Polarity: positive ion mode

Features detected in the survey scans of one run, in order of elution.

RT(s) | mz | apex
1044 | 587.522 | 5.7e1
1044 | 520.478 | 5.4e1
1044 | 696.634 | 5.0e1
1044 | 503.427 | 2.2e1
1045 | 589.533 | 6.7e1
1045 | 663.652 | 6.6e1
1045 | 556.570 | 6.1e1
1045 | 680.696 | 5.6e1
1045 | 506.461 | 5.4e1
1045 | 691.682 | 5.0e1
1045 | 598.530 | 4.3e1
1046 | 549.512 | 6.7e1
1046 | 512.511 | 6.2e1
1046 | 406.331 | 4.8e1
1046 | 544.480 | 4.2e1
1046 | 557.588 | 2.6e1
1046 | 541.429 | 1.9e1
1046 | 508.478 | 6.6e1
1046 | 615.555 | 6.1e1
1046 | 653.681 | 4.5e1
1046 | 708.738 | 4.2e1
1046 | 514.522 | 3.8e1
1046 | 906.815 | 2.8e1
1046 | 217.103 | 2.0e1
1046 | 462.389 | 1.5e1
1046 | 651.863 | 1.5e1
1047 | 663.662 | 5.8e1
1047 | 573.504 | 5.2e1
1047 | 129.988 | 4.3e1
1047 | 701.662 | 4.1e1
1047 | 492.452 | 3.9e1
1047 | 773.772 | 3.2e1
1047 | 752.714 | 2.4e1
1047 | 727.703 | 2.3e1
1047 | 518.457 | 4.7e1
1047 | 484.472 | 3.7e1
1047 | 731.693 | 3.3e1
1047 | 513.513 | 3.0e1
1047 | 438.402 | 1.9e1
1048 | 718.702 | 6.2e1
